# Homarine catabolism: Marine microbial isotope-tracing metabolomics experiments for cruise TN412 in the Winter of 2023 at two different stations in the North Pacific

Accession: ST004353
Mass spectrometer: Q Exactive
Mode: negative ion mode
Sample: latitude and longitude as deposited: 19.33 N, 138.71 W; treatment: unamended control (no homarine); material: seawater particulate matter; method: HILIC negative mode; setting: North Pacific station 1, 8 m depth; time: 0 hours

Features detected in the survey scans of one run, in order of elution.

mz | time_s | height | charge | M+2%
68.024 | 85 | 5.4e4 | - | -
164.082 | 85 | 2.0e5 | - | -
137.046 | 85 | 1.2e5 | - | -
176.093 | 85 | 8.7e4 | - | -
64.005 | 85 | 6.6e4 | - | -
220.084 | 85 | 6.2e4 | - | -
96.056 | 87 | 5.6e5 | - | -
107.024 | 87 | 5.4e5 | - | -
133.040 | 87 | 2.6e5 | - | -
387.170 | 87 | 9.8e4 | - | -
139.062 | 87 | 9.4e4 | - | -
251.105 | 87 | 8.0e4 | - | -
129.045 | 87 | 7.5e4 | - | -
153.066 | 87 | 6.6e4 | - | -
93.008 | 87 | 3.0e5 | - | -
126.030 | 87 | 5.7e4 | - | -
283.637 | 87 | 5.4e4 | - | -
237.036 | 88 | 9.9e4 | - | -
80.024 | 88 | 8.0e4 | - | -
178.081 | 88 | 6.1e4 | - | -
144.043 | 88 | 5.2e4 | - | -
254.116 | 88 | 4.9e4 | - | -
293.176 | 89 | 3.3e5 | 1 | -
239.140 | 89 | 7.2e4 | - | -
214.080 | 90 | 1.8e5 | - | -
61.003 | 90 | 1.1e5 | - | -
309.171 | 90 | 9.0e4 | - | -
141.066 | 90 | 6.9e4 | - | -
212.018 | 90 | 5.8e4 | - | -
226.085 | 90 | 5.7e4 | - | -
147.075 | 90 | 5.4e4 | - | -
110.037 | 90 | 5.2e4 | - | -
95.024 | 91 | 5.7e5 | - | -
215.074 | 91 | 2.4e5 | - | -
199.170 | 91 | 2.2e5 | - | -
114.019 | 91 | 2.0e5 | - | -
95.060 | 91 | 1.8e5 | - | -
240.100 | 91 | 6.3e4 | - | -
205.109 | 91 | 5.9e4 | - | -
228.100 | 91 | 5.0e4 | - | -
181.073 | 91 | 4.7e4 | - | -
329.128 | 92 | 9.4e4 | - | -
188.082 | 92 | 5.8e4 | - | -
61.005 | 92 | 5.4e4 | - | -
185.154 | 93 | 8.0e4 | - | -
401.088 | 93 | 6.3e4 | - | -
71.013 | 93 | 5.8e4 | - | -
212.132 | 93 | 5.7e4 | - | -
143.082 | 93 | 4.9e4 | - | -
100.003 | 94 | 6.1e4 | - | -
162.982 | 95 | 5.0e5 | - | -
118.991 | 95 | 3.8e5 | - | -
190.081 | 95 | 4.6e4 | - | -
112.059 | 95 | 4.5e4 | - | -
171.138 | 96 | 3.2e5 | - | -
123.067 | 97 | 2.0e5 | - | -
73.016 | 97 | 1.2e5 | - | -
173.058 | 97 | 6.0e4 | - | -
137.082 | 97 | 4.9e4 | - | -
101.035 | 97 | 4.9e4 | - | -
449.203 | 98 | 2.0e5 | 1 | -
209.095 | 99 | 4.9e5 | - | -
288.998 | 99 | 7.3e4 | - | -
68.024 | 99 | 6.8e4 | - | -
92.026 | 99 | 6.5e4 | - | -
115.014 | 99 | 6.2e4 | - | -
114.935 | 99 | 5.4e4 | - | -
174.086 | 99 | 4.5e4 | - | -
238.128 | 99 | 4.4e4 | - | -
173.118 | 100 | 1.4e5 | - | -
76.987 | 101 | 4.5e5 | - | -
108.032 | 101 | 8.2e4 | - | -
176.065 | 101 | 5.5e4 | - | -
199.043 | 102 | 2.0e5 | - | -
186.067 | 102 | 5.1e4 | - | -
231.100 | 103 | 5.6e4 | - | -
160.070 | 104 | 8.5e4 | - | -
199.098 | 104 | 7.0e4 | - | -
168.077 | 104 | 4.6e4 | - | -
177.091 | 105 | 8.2e4 | - | -
313.145 | 105 | 4.6e4 | - | -
95.979 | 105 | 4.5e4 | - | -
105.032 | 106 | 5.2e4 | - | -
166.098 | 106 | 4.6e4 | - | -
271.086 | 107 | 7.6e4 | - | -
217.084 | 107 | 7.1e4 | - | -
215.105 | 107 | 7.1e4 | - | -
185.046 | 107 | 6.3e4 | - | -
226.085 | 107 | 5.4e4 | - | -
143.107 | 108 | 4.9e5 | 1 | -
214.081 | 108 | 1.3e5 | - | -
173.022 | 108 | 5.0e4 | - | -
319.140 | 109 | 2.3e5 | - | -
197.058 | 109 | 4.9e4 | - | -
181.051 | 109 | 4.9e4 | - | -
216.965 | 110 | 6.6e4 | - | -
115.014 | 110 | 6.4e4 | - | -
135.944 | 111 | 1.8e5 | - | -
61.027 | 111 | 8.4e4 | - | -
71.013 | 111 | 5.8e4 | - | -
226.110 | 111 | 5.8e4 | - | -
253.121 | 111 | 4.8e4 | - | -
214.968 | 112 | 2.1e5 | - | -
61.998 | 112 | 9.7e4 | - | -
61.005 | 112 | 6.5e4 | - | -
219.088 | 112 | 5.2e4 | - | -
184.007 | 113 | 5.7e4 | - | -
178.843 | 114 | 1.4e5 | - | -
197.082 | 114 | 1.1e5 | - | -
153.022 | 114 | 9.1e4 | - | -
159.007 | 114 | 7.7e4 | - | -
93.019 | 114 | 4.7e4 | - | -
205.109 | 114 | 4.6e4 | - | -
61.017 | 115 | 2.7e5 | - | -
381.882 | 115 | 2.1e5 | - | -
176.843 | 115 | 1.8e5 | - | -
165.019 | 115 | 6.6e4 | - | -
392.847 | 116 | 2.4e5 | - | -
604.852 | 116 | 2.1e5 | - | -
148.062 | 116 | 1.9e5 | - | -
390.848 | 116 | 1.9e5 | - | -
167.877 | 116 | 1.2e5 | - | -
169.877 | 116 | 9.6e4 | - | -
147.075 | 116 | 7.4e4 | - | -
311.751 | 116 | 6.8e4 | - | -
176.065 | 116 | 5.8e4 | - | -
383.882 | 117 | 2.0e5 | - | -
180.840 | 117 | 9.7e4 | - | -
394.844 | 117 | 7.9e4 | - | -
266.116 | 117 | 7.3e4 | - | -
135.044 | 117 | 4.8e4 | - | -
606.851 | 118 | 1.3e5 | - | -
129.091 | 120 | 2.2e5 | - | -
178.839 | 120 | 1.0e5 | - | -
93.018 | 120 | 4.6e4 | - | -
242.176 | 120 | 4.8e5 | 1 | -
117.091 | 120 | 7.0e4 | - | -
112.985 | 122 | 7.9e4 | - | -
71.013 | 122 | 4.7e4 | - | -
171.102 | 122 | 1.8e5 | - | -
145.086 | 122 | 1.2e5 | - | -
213.964 | 122 | 1.0e5 | - | -
188.082 | 122 | 6.5e4 | - | -
183.012 | 123 | 7.5e4 | - | -
269.116 | 123 | 5.1e4 | - | -
61.005 | 124 | 6.8e4 | - | -
139.070 | 124 | 6.1e4 | - | -
92.026 | 124 | 5.6e4 | - | -
186.086 | 124 | 4.9e4 | - | -
87.008 | 124 | 4.5e4 | - | -
199.170 | 125 | 4.9e4 | - | -
227.093 | 127 | 9.9e4 | - | -
193.108 | 127 | 8.0e4 | - | -
220.084 | 127 | 5.0e4 | - | -
126.066 | 127 | 4.6e4 | - | -
145.059 | 127 | 4.5e4 | - | -
105.055 | 128 | 8.3e4 | - | -
179.034 | 128 | 6.0e4 | - | -
95.985 | 128 | 5.2e4 | - | -
92.013 | 128 | 4.5e4 | - | -
111.019 | 129 | 1.8e5 | - | -
224.985 | 129 | 1.7e5 | - | -
138.019 | 129 | 8.7e4 | - | -
215.069 | 129 | 5.7e4 | - | -
199.007 | 130 | 1.2e5 | - | -
338.245 | 130 | 1.2e5 | - | -
401.241 | 130 | 8.2e4 | - | -
179.038 | 131 | 1.5e5 | - | -
300.182 | 131 | 9.9e4 | - | -
154.087 | 131 | 7.3e4 | - | -
228.160 | 132 | 6.6e4 | - | -
153.030 | 132 | 5.1e4 | - | -
137.024 | 133 | 1.5e5 | - | -
180.033 | 133 | 6.7e4 | - | -
227.050 | 133 | 4.9e4 | - | -
74.990 | 134 | 3.3e5 | - | -
149.060 | 134 | 2.1e5 | - | -
92.021 | 134 | 1.1e5 | - | -
121.029 | 134 | 1.0e5 | - | -
93.018 | 134 | 8.0e4 | - | -
181.051 | 134 | 6.7e4 | - | -
93.000 | 134 | 5.3e4 | - | -
64.005 | 134 | 5.0e4 | - | -
149.035 | 134 | 4.9e4 | - | -
61.004 | 134 | 4.5e4 | - | -
225.161 | 134 | 3.2e5 | - | -
129.055 | 134 | 8.8e4 | - | -
85.003 | 134 | 5.8e4 | - | -
93.019 | 134 | 4.6e4 | - | -
71.013 | 135 | 6.0e4 | - | -
76.987 | 136 | 2.8e5 | - | -
181.991 | 136 | 6.2e4 | - | -
135.044 | 137 | 5.1e5 | - | -
131.070 | 137 | 2.7e5 | - | -
157.086 | 137 | 2.3e5 | - | -
245.103 | 137 | 2.0e5 | - | -
148.062 | 137 | 1.8e5 | - | -
94.029 | 137 | 1.6e5 | - | -
117.020 | 137 | 1.5e5 | - | -
213.043 | 137 | 1.5e5 | - | -
61.002 | 137 | 1.4e5 | - | -
143.070 | 137 | 1.0e5 | - | -
135.970 | 137 | 8.8e4 | - | -
217.108 | 137 | 8.4e4 | - | -
188.082 | 137 | 6.2e4 | - | -
174.042 | 137 | 5.4e4 | - | -
246.100 | 137 | 5.4e4 | - | -
253.085 | 137 | 5.1e4 | - | -
147.075 | 137 | 4.6e4 | - | -
237.124 | 138 | 4.5e5 | 1 | -
61.017 | 138 | 1.5e5 | - | -
139.006 | 138 | 1.3e5 | - | -
199.062 | 138 | 9.8e4 | - | -
98.955 | 138 | 8.3e4 | - | -
115.014 | 138 | 6.5e4 | - | -
96.959 | 139 | 1.4e5 | - | -
192.077 | 139 | 6.6e4 | - | -
232.084 | 139 | 5.8e4 | - | -
135.038 | 139 | 5.7e4 | - | -
61.036 | 140 | 8.0e4 | - | -
170.996 | 140 | 5.8e4 | - | -
97.051 | 140 | 4.8e4 | - | -
215.094 | 141 | 8.4e4 | - | -
185.046 | 141 | 6.7e4 | - | -
180.958 | 141 | 4.8e4 | - | -
174.086 | 141 | 4.8e4 | - | -
89.023 | 141 | 4.7e4 | - | -
233.103 | 142 | 1.9e5 | - | -
203.057 | 142 | 7.0e4 | - | -
83.032 | 142 | 6.9e4 | - | -
207.088 | 142 | 6.5e4 | - | -
204.913 | 142 | 5.5e4 | - | -
178.081 | 142 | 4.7e4 | - | -
217.073 | 144 | 4.8e4 | - | -
92.026 | 146 | 6.7e4 | - | -
78.918 | 146 | 5.8e4 | - | -
186.067 | 146 | 4.6e4 | - | -
215.069 | 147 | 4.5e4 | - | -
61.002 | 148 | 8.9e4 | - | -
199.098 | 148 | 5.3e4 | - | -
190.062 | 148 | 5.1e4 | - | -
231.100 | 148 | 5.8e4 | - | -
143.082 | 148 | 5.2e4 | - | -
219.088 | 148 | 4.6e4 | - | -
97.003 | 149 | 8.4e4 | - | -
123.067 | 150 | 1.8e5 | - | -
61.027 | 151 | 9.3e4 | - | -
64.005 | 151 | 7.6e4 | - | -
177.041 | 151 | 6.7e4 | - | -
220.084 | 151 | 6.4e4 | - | -
123.038 | 151 | 6.2e4 | - | -
80.916 | 151 | 5.8e4 | - | -
226.110 | 151 | 5.5e4 | - | -
184.007 | 151 | 4.9e4 | - | -
201.089 | 152 | 1.4e5 | - | -
148.070 | 152 | 8.3e4 | - | -
119.043 | 152 | 8.2e4 | - | -
209.045 | 152 | 7.6e4 | - | -
170.072 | 152 | 7.0e4 | - | -
140.965 | 152 | 5.9e4 | - | -
217.084 | 152 | 5.8e4 | - | -
126.030 | 152 | 5.6e4 | - | -
61.004 | 153 | 7.4e4 | - | -
61.036 | 153 | 5.6e4 | - | -
141.030 | 155 | 4.8e4 | - | -
153.030 | 156 | 4.6e4 | - | -
114.019 | 157 | 2.4e5 | - | -
116.034 | 157 | 7.4e4 | - | -
185.046 | 157 | 6.5e4 | - | -
218.068 | 157 | 5.7e4 | - | -
148.087 | 157 | 4.6e4 | - | -
217.073 | 157 | 4.6e4 | - | -
205.073 | 158 | 1.0e5 | - | -
186.067 | 158 | 6.0e4 | - | -
89.023 | 159 | 4.6e4 | - | -
164.899 | 160 | 4.8e4 | - | -
162.902 | 161 | 8.3e4 | - | -
108.039 | 163 | 2.0e5 | - | -
128.034 | 163 | 5.9e4 | - | -
269.116 | 163 | 5.5e4 | - | -
129.091 | 163 | 5.3e4 | - | -
293.176 | 163 | 5.2e4 | - | -
61.017 | 164 | 1.4e5 | - | -
61.036 | 165 | 6.5e4 | - | -
120.019 | 166 | 1.3e5 | - | -
267.100 | 166 | 4.8e4 | - | -
184.007 | 166 | 4.8e4 | - | -
71.013 | 167 | 4.8e4 | - | -
253.084 | 169 | 4.7e4 | - | -
126.030 | 170 | 6.3e4 | - | -
241.121 | 170 | 5.7e4 | - | -
270.111 | 170 | 5.7e4 | - | -
205.109 | 170 | 4.7e4 | - | -
146.054 | 171 | 1.9e5 | - | -
177.041 | 171 | 8.1e4 | - | -
153.066 | 171 | 5.0e4 | - | -
93.020 | 171 | 4.8e4 | - | -
146.965 | 172 | 7.1e4 | - | -
214.080 | 173 | 1.1e5 | - | -
206.046 | 174 | 5.6e4 | - | -
163.070 | 174 | 5.5e4 | - | -
234.099 | 174 | 5.3e4 | - | -
154.087 | 175 | 4.8e4 | - | -
266.116 | 175 | 7.5e4 | - | -
219.088 | 175 | 6.2e4 | - | -
68.024 | 175 | 5.9e4 | - | -
92.013 | 175 | 5.1e4 | - | -
227.035 | 175 | 4.8e4 | - | -
170.996 | 177 | 6.2e4 | - | -
158.035 | 178 | 1.2e5 | - | -
96.019 | 178 | 7.9e4 | - | -
181.051 | 178 | 6.4e4 | - | -
215.069 | 178 | 6.3e4 | - | -
97.051 | 178 | 5.7e4 | - | -
125.046 | 178 | 5.1e4 | - | -
61.037 | 178 | 5.0e4 | - | -
139.975 | 178 | 4.7e4 | - | -
226.085 | 179 | 5.4e4 | - | -
85.003 | 180 | 5.8e4 | - | -
96.056 | 181 | 5.1e5 | - | -
134.071 | 181 | 4.3e5 | - | -
214.081 | 181 | 1.1e5 | - | -
80.024 | 181 | 7.3e4 | - | -
148.087 | 181 | 4.8e4 | - | -
184.062 | 182 | 2.3e5 | - | -
61.001 | 182 | 1.7e5 | - | -
64.018 | 182 | 9.2e4 | - | -
241.084 | 182 | 8.5e4 | - | -
64.005 | 182 | 7.8e4 | - | -
143.082 | 182 | 6.3e4 | - | -
126.030 | 182 | 6.3e4 | - | -
117.045 | 184 | 1.4e5 | - | -
114.935 | 184 | 6.7e4 | - | -
178.081 | 184 | 4.8e4 | - | -
264.101 | 185 | 5.5e4 | - | -
184.007 | 186 | 4.8e4 | - | -
92.026 | 186 | 4.7e4 | - | -
176.065 | 187 | 5.7e4 | - | -
199.098 | 187 | 5.4e4 | - | -
203.057 | 187 | 4.9e4 | - | -
206.046 | 188 | 5.5e4 | - | -
252.101 | 189 | 1.1e5 | - | -
240.089 | 189 | 6.2e4 | - | -
129.091 | 189 | 5.7e4 | - | -
68.024 | 189 | 5.5e4 | - | -
101.035 | 189 | 5.3e4 | - | -
78.918 | 189 | 5.0e4 | - | -
222.078 | 189 | 4.9e4 | - | -
234.099 | 189 | 4.9e4 | - | -
219.088 | 190 | 4.7e4 | - | -
264.101 | 192 | 4.8e4 | - | -
124.990 | 193 | 3.9e5 | - | -
96.959 | 193 | 2.8e5 | - | -
61.998 | 193 | 1.1e5 | - | -
269.116 | 193 | 7.9e4 | - | -
174.086 | 193 | 4.9e4 | - | -
61.017 | 194 | 2.7e5 | - | -
217.084 | 194 | 6.8e4 | - | -
171.138 | 194 | 5.6e4 | - | -
215.105 | 195 | 8.5e4 | - | -
115.014 | 195 | 8.1e4 | - | -
144.043 | 195 | 6.3e4 | - | -
188.082 | 195 | 6.0e4 | - | -
112.059 | 195 | 5.2e4 | - | -
199.082 | 195 | 5.1e4 | - | -
153.066 | 195 | 4.6e4 | - | -
215.010 | 196 | 4.7e4 | - | -
154.087 | 198 | 4.7e4 | - | -
233.103 | 199 | 6.0e4 | - | -
195.067 | 200 | 5.8e4 | - | -
227.033 | 200 | 4.7e4 | - | -
127.003 | 205 | 8.5e4 | - | -
121.029 | 206 | 2.8e5 | - | -
209.045 | 206 | 6.5e4 | - | -
61.002 | 206 | 1.5e5 | - | -
100.039 | 206 | 1.2e5 | - | -
135.019 | 206 | 6.5e4 | - | -
146.024 | 206 | 5.3e4 | - | -
108.047 | 206 | 5.3e4 | - | -
214.080 | 207 | 1.1e5 | - | -
93.020 | 207 | 5.8e4 | - | -
99.044 | 207 | 5.5e4 | - | -
170.072 | 208 | 6.9e4 | - | -
181.073 | 208 | 4.9e4 | - | -
226.073 | 209 | 5.0e4 | - | -
186.113 | 209 | 4.5e4 | - | -
266.116 | 211 | 6.3e4 | - | -
240.089 | 211 | 5.5e4 | - | -
226.085 | 211 | 5.5e4 | - | -
218.068 | 211 | 5.2e4 | - | -
202.109 | 211 | 4.9e4 | - | -
239.140 | 213 | 6.2e4 | - | -
89.023 | 214 | 4.5e4 | - | -
80.916 | 215 | 5.4e4 | - | -
204.913 | 215 | 4.6e4 | - | -
61.027 | 216 | 7.8e4 | - | -
153.066 | 216 | 4.5e4 | - | -
117.091 | 217 | 5.6e4 | - | -
90.009 | 218 | 4.7e5 | - | -
148.062 | 218 | 2.0e5 | - | -
